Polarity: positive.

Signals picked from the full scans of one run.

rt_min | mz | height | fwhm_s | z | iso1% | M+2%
7.04 | 100.514 | 1.6e1 | 8 | - | - | -
7.04 | 141.961 | 3.6e1 | 6 | 1 | 14 | -
7.05 | 301.235 | 3.1e1 | 4 | - | - | -
7.08 | 426.002 | 1.8e1 | 3 | - | - | -
7.09 | 330.059 | 3.5e1 | 3 | - | - | -
7.09 | 697.286 | 2.7e1 | 4 | - | - | -
7.09 | 613.280 | 2.7e1 | 3 | - | - | -
7.09 | 657.306 | 1.9e1 | 4 | - | - | -
7.12 | 159.963 | 1.5e1 | 4 | - | - | -
7.14 | 102.018 | 1.6e1 | 4 | - | - | -
7.15 | 257.185 | 4.8e1 | 3 | - | - | -
7.15 | 301.062 | 4.2e1 | 5 | - | - | -
7.15 | 100.515 | 1.5e1 | 5 | - | - | -
7.15 | 307.075 | 4.5e1 | 3 | - | - | -
7.15 | 301.056 | 4.5e1 | 3 | 1 | 23 | -
7.16 | 277.206 | 3.0e1 | 5 | - | - | -
7.16 | 133.104 | 2.7e1 | 6 | - | - | -
7.16 | 475.311 | 2.6e1 | 4 | - | - | -
7.16 | 363.156 | 2.1e1 | 4 | - | - | -
7.17 | 367.165 | 5.5e1 | 7 | - | - | -
7.17 | 346.245 | 4.8e1 | 6 | - | - | -
7.17 | 360.258 | 4.7e1 | 7 | - | - | -
7.17 | 603.384 | 3.9e1 | 4 | - | - | -
7.17 | 1091.432 | 3.0e1 | 4 | - | - | -
7.17 | 283.114 | 1.8e1 | 5 | - | - | -
7.17 | 707.319 | 1.4e1 | 3 | - | - | -
7.18 | 266.052 | 8.1e1 | 6 | - | - | -
7.18 | 159.118 | 6.3e1 | 4 | - | - | -
7.18 | 213.146 | 5.0e1 | 5 | - | - | -
7.18 | 708.326 | 4.8e1 | 3 | - | - | -
7.18 | 311.207 | 4.4e1 | 3 | - | - | -
7.18 | 135.117 | 3.1e1 | 4 | - | - | -
7.18 | 1092.408 | 2.6e1 | 4 | - | - | -
7.18 | 163.045 | 2.6e1 | 3 | - | - | -
7.18 | 706.303 | 2.3e1 | 3 | - | - | -
7.18 | 171.106 | 1.9e1 | 5 | - | - | -
7.18 | 265.208 | 1.6e1 | 4 | - | - | -
7.19 | 374.274 | 5.7e1 | 3 | - | - | -
7.19 | 267.059 | 3.8e1 | 2 | - | - | -
7.22 | 211.125 | 1.3e1 | 3 | - | - | -
7.24 | 115.971 | 2.1e1 | 4 | - | - | -
7.24 | 130.014 | 1.8e1 | 9 | - | - | -
7.24 | 169.976 | 1.4e1 | 4 | - | - | -
7.27 | 130.970 | 6.1e1 | 46 | - | - | -
7.27 | 425.157 | 3.3e1 | 4 | - | - | -
7.29 | 102.018 | 1.8e1 | 12 | - | - | -
7.29 | 154.987 | 1.8e1 | 6 | - | - | -
7.29 | 171.993 | 1.3e1 | 8 | - | - | -
7.30 | 141.963 | 4.1e1 | 17 | - | - | -
7.30 | 660.098 | 2.8e1 | 3 | - | - | -
7.30 | 100.512 | 1.4e1 | 4 | - | - | -
7.31 | 100.514 | 1.6e1 | 14 | - | - | -
7.32 | 110.020 | 2.2e1 | 6 | - | - | -
7.34 | 182.983 | 1.4e1 | 6 | - | - | -
7.35 | 186.957 | 3.9e1 | 32 | - | - | -
7.35 | 115.968 | 1.8e1 | 7 | - | - | -
7.37 | 111.989 | 2.5e1 | 5 | - | - | -
7.40 | 154.993 | 2.3e1 | 6 | - | - | -
7.41 | 226.175 | 3.9e1 | 6 | - | - | -
7.41 | 159.962 | 1.4e1 | 2 | - | - | -
7.42 | 432.081 | 1.8e1 | 5 | - | - | -
7.42 | 401.158 | 3.1e1 | 7 | - | - | -
7.42 | 127.043 | 2.0e1 | 3 | - | - | -
7.42 | 169.978 | 1.9e1 | 6 | - | - | -
7.42 | 231.045 | 1.8e1 | 4 | - | - | -
7.42 | 112.965 | 1.5e1 | 8 | - | - | -
7.43 | 396.209 | 4.2e1 | 4 | - | - | -
7.45 | 821.125 | 2.3e1 | 9 | - | - | -
7.45 | 130.013 | 2.0e1 | 17 | - | - | -
7.48 | 128.953 | 4.8e1 | 9 | - | - | -
7.49 | 169.983 | 2.1e1 | 5 | - | - | -
7.52 | 158.004 | 4.1e1 | 6 | - | - | -
7.53 | 147.120 | 4.2e1 | 8 | - | - | -
7.54 | 165.127 | 6.4e1 | 5 | - | - | -
7.55 | 612.241 | 6.2e1 | 4 | - | - | -
7.56 | 177.125 | 3.5e1 | 3 | - | - | -
7.56 | 367.142 | 2.8e1 | 3 | - | - | -
7.59 | 426.148 | 2.8e1 | 4 | - | - | -
7.59 | 159.120 | 5.5e1 | 7 | - | - | -
7.59 | 401.189 | 5.5e1 | 5 | - | - | -
7.59 | 171.101 | 2.7e1 | 5 | - | - | -
7.60 | 426.153 | 3.4e1 | 3 | - | - | -
7.60 | 151.114 | 2.1e1 | 5 | - | - | -
7.61 | 507.331 | 7.2e1 | 5 | - | - | -
7.61 | 387.148 | 5.9e1 | 6 | - | - | -
7.61 | 1097.472 | 3.2e1 | 5 | - | - | -
7.61 | 297.220 | 2.0e1 | 5 | - | - | -
7.61 | 1099.461 | 2.0e1 | 6 | 1 | 99 | -
7.62 | 683.424 | 7.3e1 | 4 | - | - | -
7.62 | 177.129 | 6.8e1 | 4 | - | - | -
7.62 | 159.116 | 6.1e1 | 6 | - | - | -
7.62 | 348.258 | 4.4e1 | 6 | - | - | -
7.62 | 713.369 | 2.2e1 | 6 | - | - | -
7.62 | 737.321 | 1.4e1 | 3 | - | - | -
7.62 | 697.329 | 1.4e1 | 3 | - | - | -
7.63 | 213.146 | 8.2e1 | 5 | - | - | -
7.63 | 376.288 | 4.2e1 | 5 | 1 | 32 | -
7.63 | 389.149 | 2.9e1 | 6 | - | - | -
7.63 | 301.242 | 2.8e1 | 6 | - | - | -
7.63 | 596.261 | 1.9e1 | 7 | - | - | -
7.64 | 481.291 | 3.8e1 | 9 | - | - | -
7.64 | 133.103 | 5.2e1 | 6 | - | - | -
7.64 | 186.961 | 2.8e1 | 5 | - | - | -
7.64 | 165.125 | 2.4e1 | 5 | - | - | -
7.64 | 100.513 | 1.6e1 | 5 | - | - | -
7.65 | 135.117 | 3.8e1 | 10 | - | - | -
7.68 | 215.161 | 2.4e1 | 6 | - | - | -
7.68 | 309.096 | 1.6e1 | 3 | - | - | -
7.69 | 297.092 | 1.5e1 | 3 | - | - | -
7.70 | 452.193 | 3.5e1 | 5 | - | - | -
7.70 | 121.106 | 3.2e1 | 7 | - | - | -
7.71 | 237.144 | 6.3e1 | 6 | - | - | -
7.71 | 119.090 | 6.2e1 | 7 | - | - | -
7.71 | 133.105 | 5.4e1 | 5 | - | - | -
7.71 | 749.249 | 5.0e1 | 5 | - | - | -
7.71 | 750.237 | 4.6e1 | 4 | - | - | -
7.71 | 198.159 | 4.4e1 | 3 | - | - | -
7.71 | 105.072 | 3.3e1 | 6 | - | - | -
7.71 | 107.093 | 1.6e1 | 5 | - | - | -
7.71 | 721.312 | 1.5e1 | 4 | - | - | -
7.72 | 135.122 | 4.2e1 | 8 | - | - | -
7.72 | 277.082 | 2.3e1 | 5 | - | - | -
7.72 | 123.084 | 1.7e1 | 5 | - | - | -
7.72 | 109.104 | 1.6e1 | 7 | - | - | -
7.72 | 719.301 | 1.4e1 | 2 | - | - | -
7.73 | 137.134 | 6.2e1 | 7 | - | - | -
7.73 | 273.074 | 4.6e1 | 4 | - | - | -
7.73 | 752.252 | 3.6e1 | 5 | - | - | -
7.73 | 536.121 | 2.7e1 | 6 | - | - | -
7.74 | 267.108 | 4.3e1 | 4 | - | - | -
7.77 | 112.021 | 3.5e1 | 15 | - | - | -
7.78 | 130.010 | 1.8e1 | 8 | - | - | -
7.80 | 102.016 | 1.7e1 | 5 | - | - | -
7.80 | 154.993 | 1.7e1 | 4 | - | - | -
7.80 | 139.993 | 1.6e1 | 9 | - | - | -
7.81 | 111.986 | 2.0e1 | 12 | - | - | -
7.83 | 110.022 | 2.6e1 | 14 | - | - | -
7.83 | 156.964 | 1.3e1 | 4 | - | - | -
7.85 | 186.954 | 4.8e1 | 8 | - | - | -
7.88 | 112.964 | 1.5e1 | 6 | - | - | -
7.89 | 154.989 | 1.9e1 | 6 | - | - | -
7.91 | 139.988 | 2.0e1 | 7 | - | - | -
7.91 | 100.513 | 1.8e1 | 15 | - | - | -
7.91 | 485.247 | 1.4e1 | 4 | - | - | -
7.92 | 550.277 | 3.1e1 | 4 | - | - | -
7.93 | 159.962 | 1.6e1 | 8 | - | - | -
7.94 | 141.964 | 4.2e1 | 16 | - | - | -
7.95 | 111.988 | 2.4e1 | 25 | - | - | -
7.95 | 531.261 | 2.2e1 | 8 | - | - | -
7.95 | 169.981 | 1.5e1 | 9 | - | - | -
7.96 | 505.237 | 2.1e1 | 3 | - | - | -
7.96 | 171.993 | 1.8e1 | 8 | - | - | -
7.97 | 301.241 | 3.3e1 | 5 | - | - | -
7.97 | 257.215 | 2.4e1 | 3 | - | - | -
7.97 | 639.199 | 2.1e1 | 8 | - | - | -
7.98 | 112.019 | 3.9e1 | 13 | - | - | -
7.99 | 638.199 | 3.0e1 | 3 | - | - | -
8.00 | 283.236 | 1.6e1 | 4 | - | - | -
8.01 | 186.958 | 4.8e1 | 13 | - | - | -
8.03 | 112.965 | 1.4e1 | 4 | - | - | -
8.04 | 110.023 | 2.7e1 | 9 | - | - | -
8.04 | 154.994 | 1.8e1 | 6 | - | - | -
8.04 | 102.018 | 1.7e1 | 21 | - | - | -
8.05 | 128.955 | 5.6e1 | 48 | - | - | -
8.06 | 141.961 | 4.2e1 | 6 | - | - | -
8.09 | 139.988 | 1.7e1 | 11 | - | - | -
8.11 | 186.954 | 4.1e1 | 7 | - | - | -
8.15 | 241.879 | 1.8e1 | 5 | - | - | -
8.17 | 130.013 | 1.8e1 | 16 | - | - | -
8.20 | 145.931 | 1.4e1 | 7 | - | - | -
8.22 | 130.970 | 6.2e1 | 33 | - | - | -
8.23 | 141.962 | 4.1e1 | 11 | - | - | -
8.23 | 130.011 | 2.1e1 | 5 | - | - | -
8.25 | 158.003 | 3.2e1 | 4 | - | - | -
8.27 | 112.020 | 4.3e1 | 21 | - | - | -
8.27 | 154.992 | 1.7e1 | 8 | - | - | -
8.28 | 110.024 | 1.9e1 | 10 | - | - | -
8.28 | 250.176 | 1.9e1 | 4 | - | - | -
8.29 | 100.513 | 2.2e1 | 21 | - | - | -
8.30 | 171.990 | 1.4e1 | 7 | - | - | -
8.30 | 130.013 | 1.7e1 | 4 | - | - | -
8.32 | 186.955 | 5.0e1 | 9 | - | - | -
8.33 | 141.962 | 3.5e1 | 5 | 1 | 19 | -
8.34 | 228.191 | 6.8e1 | 8 | - | - | -
8.35 | 130.970 | 7.0e1 | 23 | - | - | -
8.35 | 139.987 | 1.7e1 | 5 | - | - | -
8.37 | 171.994 | 1.6e1 | 4 | - | - | -
8.39 | 184.978 | 1.4e1 | 4 | - | - | -
8.41 | 112.964 | 2.1e1 | 6 | - | - | -
8.46 | 130.012 | 2.0e1 | 8 | - | - | -
8.47 | 113.966 | 6.4e1 | 4 | - | - | -
8.49 | 111.986 | 2.5e1 | 10 | - | - | -
8.51 | 184.985 | 1.7e1 | 4 | - | - | -
8.52 | 158.002 | 2.9e1 | 6 | - | - | -
8.52 | 154.992 | 2.0e1 | 9 | - | - | -
8.54 | 186.954 | 4.6e1 | 4 | - | - | -
8.55 | 141.962 | 4.3e1 | 19 | - | - | -
8.55 | 111.989 | 2.5e1 | 11 | - | - | -
8.57 | 110.022 | 3.2e1 | 28 | - | - | -
8.57 | 159.967 | 1.6e1 | 7 | - | - | -
8.58 | 102.019 | 1.5e1 | 4 | - | - | -
8.58 | 154.992 | 1.5e1 | 3 | - | - | -
8.59 | 241.881 | 1.4e1 | 6 | - | - | -
8.60 | 184.976 | 1.5e1 | 6 | - | - | -
8.61 | 171.994 | 1.4e1 | 4 | - | - | -
8.62 | 265.098 | 2.4e1 | 2 | - | - | -
8.64 | 186.958 | 3.8e1 | 15 | - | - | -
8.64 | 139.992 | 2.0e1 | 5 | - | - | -
8.65 | 184.981 | 1.8e1 | 6 | - | - | -
8.68 | 130.970 | 5.6e1 | 33 | - | - | -
8.68 | 169.978 | 1.6e1 | 6 | - | - | -
8.68 | 130.010 | 2.1e1 | 18 | - | - | -
8.69 | 115.971 | 1.7e1 | 4 | - | - | -
8.70 | 128.955 | 5.0e1 | 24 | - | - | -
8.70 | 265.098 | 3.7e1 | 3 | - | - | -
8.70 | 114.974 | 1.3e1 | 12 | - | - | -
8.72 | 158.004 | 3.6e1 | 14 | - | - | -
8.76 | 230.241 | 1.4e1 | 4 | - | - | -
8.77 | 102.019 | 1.7e1 | 5 | - | - | -
8.77 | 184.980 | 1.4e1 | 6 | - | - | -
8.78 | 171.990 | 1.7e1 | 6 | - | - | -
8.78 | 449.244 | 1.5e1 | 5 | - | - | -
8.78 | 143.969 | 1.5e1 | 3 | - | - | -
8.79 | 139.990 | 2.1e1 | 13 | - | - | -
8.81 | 186.960 | 4.1e1 | 5 | - | - | -
8.81 | 111.988 | 1.9e1 | 7 | - | - | -
8.81 | 114.980 | 1.3e1 | 2 | - | - | -
8.84 | 112.021 | 4.7e1 | 27 | - | - | -
8.85 | 230.240 | 1.8e1 | 5 | - | - | -
8.88 | 102.017 | 1.8e1 | 5 | - | - | -
8.91 | 275.193 | 4.9e1 | 10 | - | - | -
8.91 | 141.965 | 4.3e1 | 11 | - | - | -
8.91 | 467.253 | 1.6e1 | 4 | - | - | -
8.94 | 158.004 | 3.8e1 | 23 | - | - | -
8.94 | 182.985 | 1.7e1 | 4 | - | - | -
8.98 | 111.988 | 2.2e1 | 10 | - | - | -
9.01 | 130.014 | 2.1e1 | 10 | - | - | -
9.01 | 467.236 | 1.8e1 | 5 | - | - | -
9.03 | 487.062 | 2.6e1 | 4 | - | - | -
9.03 | 102.015 | 1.3e1 | 5 | - | - | -
9.04 | 425.111 | 4.5e1 | 4 | - | - | -
9.04 | 186.954 | 3.8e1 | 7 | - | - | -
9.04 | 796.267 | 2.9e1 | 4 | - | - | -
9.06 | 419.210 | 3.9e1 | 6 | - | - | -
9.06 | 115.966 | 2.0e1 | 8 | - | - | -
9.06 | 111.523 | 1.5e1 | 4 | - | - | -
9.07 | 475.225 | 2.5e1 | 4 | - | - | -
9.07 | 100.514 | 1.9e1 | 4 | - | - | -
9.09 | 369.154 | 3.6e1 | 6 | - | - | -
9.10 | 115.972 | 1.6e1 | 13 | - | - | -
9.10 | 391.264 | 1.4e1 | 3 | - | - | -
9.11 | 467.212 | 3.8e1 | 5 | - | - | -
9.11 | 471.223 | 1.5e1 | 3 | - | - | -
9.12 | 410.144 | 6.7e1 | 9 | - | - | -
9.12 | 281.091 | 4.8e1 | 7 | - | - | -
9.12 | 486.072 | 4.4e1 | 8 | - | - | -
9.12 | 489.210 | 2.9e1 | 2 | - | - | -
9.12 | 139.989 | 1.4e1 | 4 | - | - | -
9.13 | 267.116 | 8.0e1 | 13 | - | - | -
9.13 | 486.062 | 5.2e1 | 7 | - | - | -
9.13 | 419.200 | 5.0e1 | 6 | 1 | 27 | -
9.13 | 489.074 | 2.7e1 | 6 | - | - | -
9.13 | 826.210 | 1.8e1 | 5 | - | - | -
9.14 | 440.067 | 1.8e1 | 4 | - | - | -
9.15 | 790.318 | 8.3e1 | 10 | 1 | 47 | -
9.15 | 466.197 | 6.7e1 | 13 | - | - | -
9.15 | 434.229 | 2.1e1 | 3 | - | - | -
9.15 | 147.064 | 2.0e1 | 5 | - | - | -
9.16 | 268.119 | 1.6e1 | 3 | - | - | -
9.16 | 100.511 | 1.5e1 | 5 | - | - | -
9.17 | 369.151 | 3.3e1 | 7 | - | - | -
9.17 | 130.013 | 2.0e1 | 9 | - | - | -
9.17 | 792.335 | 1.7e1 | 4 | - | - | -
9.18 | 425.117 | 4.6e1 | 4 | - | - | -
9.19 | 475.220 | 2.5e1 | 6 | - | - | -
9.19 | 171.993 | 1.5e1 | 7 | - | - | -
9.24 | 186.955 | 4.3e1 | 8 | - | - | -
9.25 | 115.972 | 2.1e1 | 7 | - | - | -
9.25 | 111.990 | 2.1e1 | 6 | - | - | -
9.26 | 169.980 | 1.7e1 | 4 | - | - | -
9.28 | 110.022 | 2.8e1 | 25 | - | - | -
9.29 | 111.525 | 1.9e1 | 8 | - | - | -
9.34 | 141.963 | 3.9e1 | 17 | - | - | -
9.36 | 130.971 | 4.9e1 | 15 | - | - | -
9.39 | 130.967 | 4.7e1 | 2 | 1 | 9 | -
9.39 | 102.021 | 1.4e1 | 4 | - | - | -
9.39 | 158.007 | 3.7e1 | 8 | - | - | -
9.39 | 241.880 | 1.3e1 | 7 | - | - | -
9.42 | 141.963 | 3.9e1 | 2 | - | - | -
9.42 | 130.011 | 2.0e1 | 8 | - | - | -
9.42 | 111.525 | 1.8e1 | 10 | - | - | -
9.45 | 111.992 | 2.1e1 | 6 | - | - | -
9.45 | 139.992 | 2.4e1 | 18 | - | - | -
9.45 | 241.875 | 1.7e1 | 6 | - | - | -
9.46 | 186.956 | 3.6e1 | 11 | - | - | -
9.50 | 110.023 | 3.5e1 | 27 | - | - | -
9.51 | 288.276 | 1.9e1 | 3 | - | - | -
9.53 | 128.955 | 5.5e1 | 31 | - | - | -
9.53 | 130.970 | 4.6e1 | 20 | - | - | -
9.56 | 130.011 | 1.6e1 | 7 | - | - | -
9.56 | 111.521 | 1.5e1 | 6 | - | - | -
9.60 | 158.007 | 3.3e1 | 13 | - | - | -
9.61 | 417.218 | 1.6e1 | 3 | - | - | -
9.63 | 113.969 | 6.0e1 | 80 | - | - | -
9.65 | 130.012 | 2.1e1 | 13 | - | - | -
9.67 | 141.963 | 4.2e1 | 35 | - | - | -
9.67 | 115.970 | 1.6e1 | 5 | - | - | -
9.68 | 143.962 | 1.5e1 | 7 | - | - | -
9.69 | 275.192 | 2.2e1 | 8 | - | - | -
9.69 | 143.956 | 1.9e1 | 9 | - | - | -
9.77 | 130.971 | 4.1e1 | 10 | - | - | -
9.78 | 113.967 | 4.5e1 | 5 | - | - | -
9.80 | 102.019 | 1.5e1 | 9 | - | - | -
9.85 | 184.985 | 1.9e1 | 14 | - | - | -
9.86 | 111.984 | 1.9e1 | 3 | - | - | -
9.89 | 183.080 | 6.1e1 | 9 | - | - | -
9.89 | 143.962 | 2.0e1 | 5 | - | - | -
9.90 | 139.991 | 3.0e1 | 12 | - | - | -
9.91 | 130.013 | 1.9e1 | 7 | - | - | -
9.94 | 241.879 | 1.4e1 | 4 | - | - | -
9.94 | 183.077 | 4.3e1 | 4 | - | - | -
9.96 | 128.956 | 3.9e1 | 22 | - | - | -
9.97 | 186.956 | 4.3e1 | 11 | - | - | -
9.97 | 387.168 | 2.4e1 | 5 | - | - | -
9.97 | 143.961 | 1.6e1 | 4 | - | - | -
9.99 | 154.996 | 1.4e1 | 5 | - | - | -
10.01 | 186.960 | 3.7e1 | 6 | - | - | -
10.05 | 115.970 | 2.3e1 | 19 | - | - | -
10.05 | 460.242 | 5.1e1 | 9 | - | - | -
10.06 | 437.173 | 2.4e1 | 9 | - | - | -
10.07 | 241.871 | 1.6e1 | 4 | - | - | -
10.08 | 415.188 | 4.7e1 | 14 | - | - | -
10.08 | 446.224 | 3.1e1 | 3 | - | - | -
10.08 | 139.991 | 2.4e1 | 5 | - | - | -
10.09 | 111.987 | 2.0e1 | 8 | - | - | -
10.11 | 158.004 | 3.2e1 | 23 | - | - | -
10.11 | 139.986 | 1.8e1 | 4 | - | - | -
10.11 | 184.979 | 1.8e1 | 5 | - | - | -
10.12 | 318.289 | 4.9e1 | 3 | 1 | 23 | -
10.14 | 130.008 | 1.7e1 | 4 | - | - | -
10.16 | 186.956 | 4.2e1 | 6 | - | - | -
10.17 | 128.953 | 3.8e1 | 4 | - | - | -
10.20 | 404.322 | 1.9e1 | 4 | - | - | -
10.21 | 360.296 | 6.9e1 | 11 | - | - | -
10.22 | 700.303 | 4.8e1 | 3 | - | - | -
10.22 | 135.120 | 3.2e1 | 15 | - | - | -
10.22 | 100.513 | 2.4e1 | 25 | - | - | -
10.22 | 360.290 | 6.1e1 | 4 | - | - | -
10.22 | 731.248 | 3.8e1 | 4 | - | - | -
10.22 | 338.225 | 2.8e1 | 10 | - | - | -
10.22 | 191.176 | 2.4e1 | 4 | - | - | -
10.22 | 297.230 | 2.0e1 | 7 | - | - | -
10.24 | 705.278 | 1.9e1 | 5 | - | - | -
10.25 | 111.524 | 2.4e1 | 31 | - | - | -
10.26 | 154.996 | 2.0e1 | 4 | - | - | -
10.27 | 571.207 | 1.4e1 | 4 | - | - | -
10.27 | 128.956 | 3.3e1 | 5 | - | - | -
10.28 | 346.278 | 6.5e1 | 6 | 1 | 25 | -
10.28 | 391.304 | 1.6e1 | 4 | - | - | -
10.30 | 404.315 | 6.9e1 | 5 | - | - | -
10.30 | 702.301 | 2.4e1 | 9 | - | - | -
10.31 | 498.272 | 3.6e1 | 7 | - | - | -
10.31 | 515.282 | 3.0e1 | 3 | - | - | -
10.31 | 366.620 | 1.5e1 | 6 | - | - | -
10.31 | 143.960 | 1.4e1 | 3 | - | - | -
10.32 | 731.233 | 6.4e1 | 9 | - | - | -
10.32 | 335.241 | 6.3e1 | 6 | - | - | -
10.32 | 366.123 | 3.7e1 | 4 | - | - | -
10.32 | 368.129 | 3.6e1 | 13 | - | - | -
10.32 | 367.629 | 2.4e1 | 8 | - | - | -
10.32 | 571.198 | 1.8e1 | 4 | - | - | -
10.33 | 261.217 | 6.4e1 | 4 | - | - | -
10.33 | 733.242 | 2.3e1 | 3 | - | - | -
10.33 | 336.234 | 1.8e1 | 7 | - | - | -
10.33 | 678.323 | 1.6e1 | 4 | - | - | -
10.33 | 355.260 | 1.6e1 | 3 | - | - | -
10.34 | 477.261 | 1.5e1 | 5 | - | - | -
10.35 | 128.953 | 3.3e1 | 5 | - | - | -
10.35 | 474.222 | 1.9e1 | 7 | - | - | -
10.36 | 130.967 | 2.5e1 | 5 | - | - | -
10.36 | 112.971 | 1.6e1 | 5 | - | - | -
10.37 | 733.252 | 1.5e1 | 4 | - | - | -
10.38 | 476.252 | 6.5e1 | 4 | - | - | -
10.38 | 405.328 | 2.1e1 | 4 | - | - | -
10.38 | 191.180 | 2.0e1 | 7 | - | - | -
10.38 | 341.255 | 1.5e1 | 5 | - | - | -
10.39 | 130.972 | 3.1e1 | 8 | - | - | -
10.41 | 390.303 | 6.7e1 | 8 | - | - | -
10.42 | 140.991 | 1.6e1 | 5 | - | - | -
10.43 | 141.960 | 3.9e1 | 7 | - | - | -
10.43 | 241.877 | 1.5e1 | 5 | - | - | -
10.44 | 498.288 | 3.6e1 | 6 | - | - | -
10.44 | 186.955 | 3.9e1 | 6 | - | - | -
10.44 | 128.956 | 3.6e1 | 4 | - | - | -
10.46 | 660.316 | 3.3e1 | 7 | - | - | -
10.47 | 477.245 | 2.4e1 | 5 | - | - | -
10.48 | 520.246 | 7.8e1 | 5 | - | - | -
10.48 | 367.634 | 2.5e1 | 10 | - | - | -
10.48 | 115.966 | 2.3e1 | 3 | - | - | -
10.48 | 184.984 | 2.0e1 | 4 | - | - | -
